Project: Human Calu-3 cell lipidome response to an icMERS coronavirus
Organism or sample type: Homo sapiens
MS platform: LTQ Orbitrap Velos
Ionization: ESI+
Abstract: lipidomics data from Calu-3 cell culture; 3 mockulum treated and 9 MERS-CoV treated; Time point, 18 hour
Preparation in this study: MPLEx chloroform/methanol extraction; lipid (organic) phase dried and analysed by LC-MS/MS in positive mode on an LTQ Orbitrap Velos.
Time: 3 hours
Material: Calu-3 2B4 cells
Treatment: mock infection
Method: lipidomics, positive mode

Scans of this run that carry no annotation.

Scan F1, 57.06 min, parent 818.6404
{184.074, 100}
{759.529, 19}
{146.982, 13}
{635.538, 11}
{677.541, 11}
{613.556, 8}
{164.009, 5}
{655.559, 4}
{120.966, 3}
{125.000, 3}

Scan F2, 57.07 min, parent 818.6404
{759.657, 100}
{633.697, 47}
{677.660, 27}
{775.623, 15}
{183.995, 13}
{760.661, 5}
{635.717, 4}
{758.871, 4}
{619.804, 3}

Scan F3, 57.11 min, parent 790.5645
{184.074, 100}
{649.518, 61}
{185.077, 27}
{164.008, 24}
{186.078, 22}
{627.535, 14}
{120.966, 14}
{341.305, 7}
{747.493, 6}
{125.000, 4}
{463.224, 3}
{187.081, 3}
{443.253, 2}
{146.982, 2}

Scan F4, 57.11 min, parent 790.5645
{605.683, 100}
{649.680, 45}
{747.622, 45}
{184.040, 16}
{731.664, 7}
{185.054, 5}
{186.042, 4}
{667.691, 4}

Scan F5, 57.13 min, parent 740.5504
{681.600, 100}
{379.351, 47}
{378.346, 33}
{380.333, 26}
{722.661, 14}
{362.344, 12}
{599.661, 10}
{363.323, 8}
{361.332, 7}
{697.681, 3}

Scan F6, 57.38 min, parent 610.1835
{285.010, 100}
{355.070, 81}
{221.084, 77}
{281.051, 58}
{266.999, 56}
{149.045, 54}
{400.984, 44}
{299.062, 40}
{239.095, 22}
{147.066, 17}
{418.996, 13}
{344.976, 13}
{326.966, 11}
{283.264, 8}

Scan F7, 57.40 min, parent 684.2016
{341.018, 100}
{359.029, 71}
{355.070, 66}
{221.084, 45}
{429.088, 37}
{149.045, 27}
{225.043, 24}
{400.985, 18}
{281.051, 18}
{285.010, 15}
{239.095, 13}
{299.062, 12}
{207.032, 9}
{266.999, 9}

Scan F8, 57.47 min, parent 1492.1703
{774.700, 100}
{718.677, 90}
{775.793, 62}
{719.690, 52}
{732.725, 17}
{788.701, 15}
{789.709, 12}
{733.642, 10}
{748.752, 9}
{957.705, 9}
{958.763, 7}
{744.687, 7}
{745.787, 6}
{1434.259, 6}

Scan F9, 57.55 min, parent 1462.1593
{744.655, 100}
{718.624, 93}
{758.648, 14}
{732.631, 12}
{901.650, 8}
{927.657, 7}
{1403.072, 6}

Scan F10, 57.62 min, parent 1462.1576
{720.657, 100}
{744.634, 74}
{719.669, 17}
{745.642, 17}
{718.647, 14}
{758.669, 14}
{734.665, 11}
{746.668, 10}
{927.632, 9}
{1405.152, 5}
{903.737, 5}
{733.647, 3}
{732.709, 3}
{759.654, 3}

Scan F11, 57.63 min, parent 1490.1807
{745.730, 100}
{744.722, 84}
{746.734, 41}
{759.750, 14}
{758.761, 12}
{760.750, 8}
{927.749, 7}
{928.829, 6}
{770.750, 4}
{1431.230, 4}
{720.784, 4}
{929.807, 4}
{1430.233, 4}

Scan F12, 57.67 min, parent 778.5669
{393.365, 100}
{392.377, 78}
{390.375, 71}
{394.350, 44}
{760.688, 38}
{386.371, 35}
{389.395, 27}
{387.364, 21}
{385.364, 20}
{759.736, 15}
{184.050, 7}
{637.696, 4}
{295.365, 3}
{186.079, 3}

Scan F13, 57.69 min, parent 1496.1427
{721.654, 100}
{775.671, 75}
{720.607, 73}
{774.640, 50}
{722.708, 37}
{776.716, 30}
{789.698, 18}
{958.645, 14}
{735.764, 10}
{959.760, 9}
{1437.131, 8}
{788.630, 8}
{734.741, 7}
{1124.017, 6}

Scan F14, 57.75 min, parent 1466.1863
{720.658, 100}
{746.662, 82}
{721.654, 59}
{745.672, 44}
{744.652, 26}
{722.653, 19}
{760.693, 15}
{734.671, 13}
{929.745, 9}
{903.764, 9}
{719.802, 9}
{747.651, 8}
{1407.205, 8}
{759.703, 7}

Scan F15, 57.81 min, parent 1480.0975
{720.644, 100}
{760.630, 60}
{734.646, 20}
{746.679, 19}
{774.737, 15}
{943.638, 11}
{1421.086, 8}
{761.726, 7}
{718.638, 7}
{719.674, 7}
{733.638, 6}
{748.700, 5}
{735.591, 5}
{903.685, 4}

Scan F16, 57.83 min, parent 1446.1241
{744.689, 100}
{603.589, 41}
{743.867, 15}
{702.661, 11}
{742.725, 6}
{967.033, 6}
{770.747, 2}
{364.325, 2}

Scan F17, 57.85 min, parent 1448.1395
{746.644, 100}
{745.737, 16}
{744.622, 15}
{604.700, 9}
{603.696, 5}
{703.636, 3}
{605.721, 3}
{968.914, 2}

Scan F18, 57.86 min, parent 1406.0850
{703.614, 100}
{702.508, 77}
{704.639, 38}
{365.181, 33}
{364.281, 30}
{925.856, 24}
{562.555, 20}
{926.806, 16}
{339.235, 15}
{924.891, 13}
{340.289, 12}
{561.505, 12}
{462.339, 5}
{563.630, 5}

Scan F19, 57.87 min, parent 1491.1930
{746.719, 100}
{747.701, 22}
{760.712, 15}
{745.749, 14}
{744.690, 11}
{929.772, 8}
{748.769, 7}
{1433.253, 4}
{759.706, 3}
{761.747, 3}
{928.759, 2}

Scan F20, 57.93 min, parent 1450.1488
{747.725, 100}
{748.714, 89}
{746.654, 63}
{706.826, 8}
{969.865, 6}
{746.004, 5}
{925.004, 5}
{1391.328, 4}
{718.774, 4}
{364.409, 4}
{731.960, 3}
{604.878, 3}
{509.725, 3}
{674.611, 3}

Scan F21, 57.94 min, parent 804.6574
{605.649, 100}
{746.722, 25}
{419.368, 24}
{418.394, 15}
{420.409, 13}
{386.346, 7}
{619.725, 6}
{786.730, 6}
{387.328, 4}
{635.683, 4}
{385.372, 4}
{745.624, 3}
{663.759, 3}
{184.095, 2}

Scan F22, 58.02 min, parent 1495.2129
{747.786, 100}
{748.752, 82}
{746.713, 58}
{761.725, 18}
{749.740, 16}
{762.815, 13}
{931.742, 10}
{930.827, 9}
{760.739, 7}
{1436.341, 5}
{1435.195, 5}
{763.789, 5}
{929.932, 4}
{720.810, 4}

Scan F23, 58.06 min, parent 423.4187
{369.428, 100}
{349.398, 13}
{331.383, 5}
{351.411, 4}
{333.399, 3}

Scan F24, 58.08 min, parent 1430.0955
{728.599, 100}
{729.621, 83}
{702.539, 73}
{390.234, 52}
{703.556, 42}
{951.848, 40}
{950.801, 39}
{364.216, 30}
{339.278, 29}
{391.287, 20}
{587.574, 13}
{561.527, 12}
{588.675, 9}
{365.260, 9}

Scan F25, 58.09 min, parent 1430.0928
{728.540, 100}
{702.548, 56}
{950.816, 41}
{390.257, 36}
{339.268, 20}
{364.217, 18}
{587.596, 13}
{561.538, 10}
{710.603, 4}
{684.600, 4}
{462.329, 3}
{726.613, 2}
{392.368, 2}

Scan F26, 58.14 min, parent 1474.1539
{772.660, 100}
{746.642, 87}
{630.764, 35}
{841.852, 27}
{732.766, 26}
{744.809, 26}
{995.195, 24}
{730.598, 24}
{758.763, 22}
{728.776, 17}
{1456.057, 17}
{703.751, 12}
{704.682, 12}
{629.895, 4}

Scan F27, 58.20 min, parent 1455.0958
{728.582, 100}
{753.605, 50}
{752.628, 46}
{390.217, 36}
{976.893, 29}
{392.297, 23}
{754.566, 21}
{703.595, 17}
{702.598, 17}
{563.680, 16}
{339.277, 15}
{587.641, 14}
{704.692, 14}
{953.899, 9}

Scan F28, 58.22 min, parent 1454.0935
{752.531, 100}
{702.558, 34}
{392.279, 30}
{952.812, 15}
{974.815, 14}
{364.244, 11}
{611.564, 9}
{361.260, 8}
{561.643, 5}
{339.268, 4}
{734.616, 3}
{750.688, 3}
{1002.809, 2}

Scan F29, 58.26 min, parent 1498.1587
{797.613, 100}
{1019.964, 54}
{1139.004, 54}
{755.779, 40}
{977.715, 33}
{1351.811, 32}
{751.036, 26}
{1481.154, 23}
{735.894, 16}
{1018.939, 13}

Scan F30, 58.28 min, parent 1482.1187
{747.684, 100}
{735.709, 92}
{762.733, 72}
{734.627, 65}
{748.659, 65}
{721.774, 60}
{761.758, 60}
{720.875, 52}
{760.714, 50}
{736.705, 44}
{746.640, 38}
{752.612, 21}
{722.849, 21}
{720.066, 18}

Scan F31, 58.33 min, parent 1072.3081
{1038.264, 100}
{355.108, 55}
{429.261, 39}
{356.150, 29}
{503.256, 28}
{504.193, 24}
{430.172, 23}
{281.042, 22}
{1036.708, 19}
{445.270, 15}
{341.084, 11}
{577.157, 9}
{325.044, 8}
{371.138, 8}

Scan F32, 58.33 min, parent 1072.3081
{355.074, 100}
{1037.348, 82}
{503.078, 50}
{429.080, 46}
{371.070, 35}
{445.196, 22}
{1036.644, 21}
{281.064, 20}
{341.038, 18}
{577.063, 14}
{1035.842, 10}
{299.158, 9}
{266.952, 7}
{815.206, 6}

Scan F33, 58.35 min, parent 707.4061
{351.334, 100}
{690.446, 47}
{321.979, 32}
{333.353, 28}
{566.589, 19}
{183.979, 18}
{689.795, 17}
{565.603, 8}
{609.537, 8}
{587.548, 6}
{583.558, 5}
{564.619, 5}
{561.526, 4}
{688.691, 3}

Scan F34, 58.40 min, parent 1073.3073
{1040.492, 100}
{1039.879, 53}
{356.131, 49}
{355.161, 47}
{357.142, 32}
{430.145, 30}
{505.218, 29}
{431.178, 25}
{429.242, 25}
{358.146, 20}
{503.281, 18}
{1039.032, 16}
{504.318, 15}
{447.228, 15}

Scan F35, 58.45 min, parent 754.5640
{393.372, 100}
{392.399, 68}
{394.357, 55}
{736.679, 27}
{362.351, 24}
{361.355, 16}
{363.349, 15}
{613.693, 5}
{735.720, 3}

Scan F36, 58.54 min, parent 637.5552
{307.330, 100}
{619.706, 31}
{581.344, 22}
{305.300, 10}
{311.372, 8}
{289.283, 4}
{309.370, 4}
{563.708, 4}
{601.656, 3}
{199.121, 3}
{293.348, 3}
{545.653, 3}
{171.153, 2}
{313.379, 2}

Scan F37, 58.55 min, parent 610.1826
{355.071, 100}
{221.085, 39}
{285.010, 32}
{281.052, 26}
{149.045, 20}
{400.986, 19}
{299.062, 17}
{267.000, 16}
{239.096, 12}
{415.038, 11}
{356.071, 9}
{147.066, 6}
{418.996, 6}
{344.978, 5}

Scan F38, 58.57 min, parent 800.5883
{184.074, 100}
{757.515, 14}
{164.009, 13}
{659.539, 12}
{120.966, 9}
{489.238, 7}
{307.300, 5}
{185.077, 3}
{637.557, 3}
{125.000, 3}
{186.078, 3}

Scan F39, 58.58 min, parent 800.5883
{757.604, 100}
{184.005, 26}
{659.648, 15}
{677.649, 9}
{414.329, 8}
{507.283, 4}
{184.975, 3}
{489.338, 2}

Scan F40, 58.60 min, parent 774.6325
{184.024, 100}
{731.542, 51}
{184.987, 18}
{633.616, 6}
{186.023, 5}
{651.599, 4}
{414.409, 3}

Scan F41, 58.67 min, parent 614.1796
{357.068, 100}
{359.065, 64}
{358.068, 48}
{356.070, 28}
{223.081, 26}
{221.085, 24}
{355.070, 22}
{287.007, 21}
{149.045, 18}
{283.048, 18}
{301.060, 14}
{404.981, 13}
{402.983, 12}
{151.042, 11}

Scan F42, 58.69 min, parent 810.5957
{627.533, 100}
{146.982, 77}
{751.525, 61}
{605.552, 44}
{184.074, 40}
{810.599, 36}
{467.254, 3}

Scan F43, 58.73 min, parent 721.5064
{183.979, 100}
{184.984, 18}
{581.618, 13}
{580.642, 9}
{663.508, 6}
{579.644, 2}

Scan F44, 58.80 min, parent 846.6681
{788.681, 100}
{787.609, 57}
{661.713, 48}
{705.612, 35}
{184.022, 21}
{786.599, 11}
{660.633, 5}
{803.655, 3}
{504.415, 3}
{663.752, 2}

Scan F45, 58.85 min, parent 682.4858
{665.702, 100}
{537.725, 41}
{664.792, 35}
{673.957, 28}
{563.635, 25}
{647.569, 21}
{584.651, 20}
{559.628, 14}
{622.608, 14}
{562.684, 13}
{536.863, 12}
{535.686, 12}
{544.698, 12}
{426.464, 11}

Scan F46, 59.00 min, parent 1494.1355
{606.670, 100}
{605.635, 88}
{747.711, 75}
{607.601, 57}
{746.536, 44}
{748.759, 29}
{788.664, 20}
{773.663, 17}
{761.724, 10}
{721.653, 9}
{734.606, 7}
{720.675, 6}
{1435.221, 6}
{930.743, 5}

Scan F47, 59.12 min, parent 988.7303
{970.816, 100}
{788.769, 93}
{646.815, 67}
{826.918, 63}
{616.692, 41}
{928.920, 36}
{744.617, 34}
{664.777, 34}
{971.819, 33}
{534.585, 31}
{862.802, 29}
{943.713, 26}
{980.581, 26}
{958.672, 25}

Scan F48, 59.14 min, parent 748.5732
{607.701, 100}
{184.031, 16}
{606.750, 15}
{605.686, 9}
{185.015, 4}

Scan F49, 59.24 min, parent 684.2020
{341.018, 100}
{359.029, 70}
{355.070, 58}
{221.084, 43}
{149.045, 29}
{429.089, 28}
{225.043, 25}
{285.010, 20}
{281.052, 18}
{400.985, 16}
{239.095, 12}
{299.062, 12}
{266.285, 10}
{207.033, 9}

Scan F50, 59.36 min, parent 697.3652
{323.362, 100}
{680.298, 84}
{340.074, 28}
{305.370, 21}
{678.629, 5}

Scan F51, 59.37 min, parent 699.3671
{682.355, 100}
{323.352, 64}
{325.405, 36}
{681.668, 28}
{305.321, 13}
{307.259, 13}
{340.006, 12}
{342.000, 12}
{341.082, 7}
{280.285, 6}
{680.538, 5}
{221.023, 3}
{222.077, 3}
{679.830, 2}

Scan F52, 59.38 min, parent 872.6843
{184.073, 100}
{309.279, 49}
{790.529, 12}
{310.004, 6}
{222.017, 4}
{731.597, 3}
{747.014, 3}
{464.344, 3}
{104.106, 3}
{715.534, 3}
{832.999, 3}
{498.561, 3}
{118.127, 3}
{379.124, 2}

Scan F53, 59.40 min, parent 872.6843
{814.729, 100}
{687.815, 85}
{731.763, 71}
{309.287, 62}
{813.798, 42}
{812.650, 26}
{790.735, 22}
{854.645, 21}
{184.114, 17}
{855.731, 12}
{771.724, 11}
{464.525, 10}
{661.867, 10}
{588.298, 9}

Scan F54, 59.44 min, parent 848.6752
{184.032, 100}
{789.623, 65}
{707.722, 29}
{747.684, 28}
{790.681, 17}
{663.784, 15}
{665.711, 12}
{830.763, 9}
{649.666, 8}
{766.736, 7}
{810.729, 6}
{222.053, 5}
{831.667, 4}
{706.647, 4}

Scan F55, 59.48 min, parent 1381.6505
{814.702, 100}
{812.427, 59}
{746.766, 59}
{1241.031, 42}
{773.781, 37}
{1098.866, 34}
{1125.851, 34}
{1016.853, 33}
{1297.176, 31}
{1364.114, 25}
{889.044, 24}
{551.459, 22}
{1053.520, 20}
{700.481, 18}

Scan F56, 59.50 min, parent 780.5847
{639.676, 100}
{393.357, 45}
{392.370, 36}
{721.622, 23}
{394.335, 19}
{388.351, 15}
{762.687, 14}
{390.335, 11}
{418.325, 10}
{389.347, 9}
{421.394, 8}
{387.324, 8}
{761.625, 6}
{420.395, 5}

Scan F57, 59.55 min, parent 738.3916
{695.541, 100}
{400.276, 7}
{295.352, 7}
{378.297, 7}
{294.268, 5}
{694.853, 5}
{597.569, 4}
{720.658, 4}
{414.327, 3}
{575.533, 3}
{615.585, 3}
{163.920, 2}
{459.322, 2}
{679.481, 2}

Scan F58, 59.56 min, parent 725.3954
{364.272, 100}
{627.572, 86}
{601.607, 79}
{681.541, 78}
{365.264, 63}
{600.616, 53}
{682.543, 50}
{361.266, 33}
{666.589, 32}
{707.606, 27}
{362.306, 22}
{706.587, 15}
{579.617, 11}
{605.652, 9}

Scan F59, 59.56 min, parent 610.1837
{355.070, 100}
{221.084, 32}
{285.010, 20}
{281.051, 20}
{400.985, 15}
{149.045, 14}
{299.062, 13}
{266.999, 10}
{415.037, 9}
{239.095, 9}
{418.995, 5}
{147.066, 4}
{344.976, 3}
{326.966, 3}

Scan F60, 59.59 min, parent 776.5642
{184.074, 100}
{733.515, 48}
{164.009, 21}
{635.538, 15}
{120.966, 8}
{613.557, 8}
{385.275, 7}
{465.238, 7}
{185.077, 5}
{307.300, 4}
{145.998, 3}
{186.078, 3}
{653.549, 2}

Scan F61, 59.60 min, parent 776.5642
{733.622, 100}
{184.000, 23}
{392.338, 15}
{635.729, 12}
{591.645, 9}
{414.314, 8}
{653.672, 8}
{385.311, 5}
{732.694, 4}
{758.623, 4}
{483.265, 3}
{577.612, 3}
{184.988, 3}
{465.303, 2}

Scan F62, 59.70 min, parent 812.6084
{752.696, 100}
{753.616, 33}
{628.687, 15}
{751.874, 12}
{184.028, 8}
{629.690, 4}
{627.701, 4}

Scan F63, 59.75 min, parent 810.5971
{146.982, 100}
{627.532, 75}
{605.551, 52}
{184.073, 36}
{751.524, 19}
{810.600, 7}
{467.254, 6}
{265.252, 3}
{469.270, 2}

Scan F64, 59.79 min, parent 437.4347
{383.457, 100}
{363.439, 15}
{345.415, 5}
{365.444, 4}
{384.078, 3}
{347.424, 3}

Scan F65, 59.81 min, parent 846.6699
{184.073, 100}
{661.613, 15}
{705.571, 13}
{146.982, 5}
{164.008, 4}
{787.553, 4}
{663.564, 4}
{120.967, 3}
{109.101, 2}
{824.064, 2}
{136.014, 2}

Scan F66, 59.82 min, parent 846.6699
{661.686, 100}
{705.542, 19}
{788.769, 16}
{787.635, 14}
{803.698, 10}
{184.066, 4}
{660.728, 3}
{828.666, 2}
{786.673, 2}
{723.539, 2}

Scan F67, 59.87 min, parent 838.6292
{779.680, 100}
{184.026, 83}
{653.702, 62}
{778.740, 28}
{655.694, 17}
{654.752, 5}
{780.810, 5}
{791.751, 3}
{652.738, 3}
{740.813, 2}

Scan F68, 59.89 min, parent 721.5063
{184.074, 100}
{371.047, 51}
{185.077, 19}
{372.050, 17}
{186.078, 5}
{125.000, 2}

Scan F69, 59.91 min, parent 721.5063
{371.047, 100}
{183.973, 71}
{372.060, 29}
{184.957, 18}
{364.230, 5}
{705.642, 5}
{704.635, 4}
{581.729, 3}
{185.978, 3}

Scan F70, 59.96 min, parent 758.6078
{184.015, 100}
{617.715, 28}
{503.164, 15}
{281.067, 11}
{429.151, 7}
{699.588, 7}
{698.617, 6}
{504.381, 5}
{616.788, 4}
{394.364, 3}
{393.388, 3}
{341.041, 2}
{740.779, 2}
{395.364, 2}

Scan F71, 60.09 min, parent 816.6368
{183.986, 100}
{184.968, 26}
{631.638, 17}
{757.591, 13}
{185.969, 9}
{773.600, 6}
{798.815, 3}
{693.604, 3}

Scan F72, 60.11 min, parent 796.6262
{655.658, 100}
{183.984, 61}
{736.640, 26}
{737.605, 20}
{654.826, 5}
{752.609, 3}
{528.441, 2}
{735.685, 2}
{753.650, 2}

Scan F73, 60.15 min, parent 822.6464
{681.660, 100}
{183.999, 35}
{763.634, 16}
{762.656, 9}

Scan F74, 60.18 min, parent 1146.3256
{1112.093, 100}
{325.076, 44}
{429.285, 43}
{851.172, 38}
{647.827, 37}
{776.740, 37}
{356.118, 31}
{269.043, 30}
{536.551, 26}
{1093.647, 25}
{938.287, 25}
{1129.169, 24}
{355.202, 24}
{769.702, 19}

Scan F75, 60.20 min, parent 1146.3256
{1111.464, 100}
{355.274, 63}
{429.138, 53}
{1110.769, 39}
{503.376, 24}
{1028.533, 24}
{445.207, 21}
{1082.628, 16}
{281.117, 16}
{1109.683, 15}
{1128.349, 13}
{1074.314, 13}
{499.427, 13}
{783.129, 13}

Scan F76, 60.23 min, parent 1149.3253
{1114.238, 100}
{864.558, 22}
{1113.013, 20}
{342.031, 15}
{429.236, 15}
{372.135, 12}
{883.774, 12}
{986.682, 11}
{876.319, 11}
{340.998, 8}
{251.018, 8}
{295.174, 7}
{536.448, 7}
{836.818, 7}

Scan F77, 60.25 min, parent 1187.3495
{780.929, 100}
{1171.112, 95}
{794.544, 95}
{984.843, 93}
{810.828, 87}
{478.400, 85}
{1131.179, 84}
{1084.955, 81}
{1127.450, 79}
{1002.767, 78}
{926.585, 70}
{1169.937, 59}
{783.685, 57}
{808.615, 47}

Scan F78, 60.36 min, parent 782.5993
{393.336, 100}
{392.359, 85}
{723.604, 64}
{602.659, 44}
{390.371, 42}
{394.318, 41}
{764.687, 25}
{389.367, 25}
{391.398, 21}
{641.672, 20}
{620.689, 19}
{763.676, 12}
{599.588, 5}
{604.682, 5}

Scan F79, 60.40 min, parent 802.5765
{759.644, 100}
{184.029, 13}
{661.708, 11}
{679.719, 9}
{414.345, 8}
{509.349, 4}
{491.367, 3}
{760.273, 3}

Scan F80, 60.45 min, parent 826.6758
{184.073, 100}
{185.077, 10}
{222.014, 9}
{783.528, 6}
{685.550, 5}
{605.554, 4}
{643.586, 4}
{627.533, 4}
{120.966, 4}
{164.008, 3}
{487.221, 3}
{125.000, 3}
{186.078, 3}
{767.579, 3}

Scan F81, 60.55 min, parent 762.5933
{184.000, 100}
{294.290, 15}
{184.982, 12}
{621.666, 6}
{185.993, 3}
{577.592, 3}
{638.686, 2}

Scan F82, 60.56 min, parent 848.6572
{848.659, 100}
{184.074, 19}
{484.325, 2}
{686.608, 1}
{125.000, 1}
{668.595, 1}
{830.655, 1}

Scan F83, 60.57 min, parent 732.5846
{184.074, 100}
{368.325, 81}
{369.327, 58}
{367.321, 43}
{340.293, 41}
{339.290, 25}
{341.296, 24}
{365.265, 14}
{364.262, 10}
{366.268, 7}
{393.297, 6}
{392.292, 4}
{394.299, 4}
{714.572, 3}

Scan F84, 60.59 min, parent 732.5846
{365.302, 100}
{364.326, 76}
{393.331, 66}
{366.285, 52}
{714.695, 48}
{392.364, 43}
{394.306, 38}
{368.355, 29}
{369.353, 21}
{184.008, 18}
{367.363, 18}
{340.333, 15}
{339.319, 9}
{341.330, 9}

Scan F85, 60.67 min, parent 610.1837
{355.070, 100}
{221.085, 36}
{285.010, 29}
{281.051, 23}
{149.045, 18}
{400.985, 18}
{266.999, 15}
{299.062, 15}
{239.095, 11}
{415.037, 9}
{147.066, 6}
{418.995, 5}
{344.977, 4}
{326.966, 4}

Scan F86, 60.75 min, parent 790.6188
{605.670, 100}
{184.029, 69}
{185.000, 16}
{186.017, 6}
{732.693, 4}
{731.571, 3}
{747.613, 3}

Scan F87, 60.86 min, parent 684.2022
{341.018, 100}
{359.029, 70}
{355.070, 57}
{221.085, 46}
{149.045, 30}
{429.089, 27}
{225.043, 27}
{281.051, 20}
{285.010, 18}
{400.985, 16}
{239.095, 14}
{299.062, 12}
{266.999, 11}
{207.033, 9}

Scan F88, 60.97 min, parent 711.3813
{337.317, 100}
{694.227, 69}
{612.631, 28}
{590.646, 27}
{339.984, 26}
{319.320, 22}
{591.676, 16}
{613.623, 13}
{442.343, 11}
{441.302, 6}
{692.785, 4}
{564.669, 4}
{565.641, 3}
{586.659, 3}

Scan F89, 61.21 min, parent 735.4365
{379.393, 100}
{718.371, 51}
{184.015, 44}
{361.427, 34}
{611.634, 33}
{593.697, 31}
{322.034, 25}
{594.667, 21}
{589.674, 15}
{592.696, 8}
{716.933, 5}
{637.742, 5}
{185.112, 4}
{615.621, 3}

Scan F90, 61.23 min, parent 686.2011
{431.087, 100}
{343.016, 95}
{341.018, 88}
{357.068, 82}
{355.070, 76}
{221.084, 67}
{361.026, 67}
{359.029, 64}
{429.089, 54}
{342.018, 49}
{356.071, 43}
{149.045, 38}
{360.029, 36}
{430.090, 36}

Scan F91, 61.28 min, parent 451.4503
{397.437, 100}
{377.427, 15}
{359.430, 5}
{379.460, 4}
{361.441, 2}
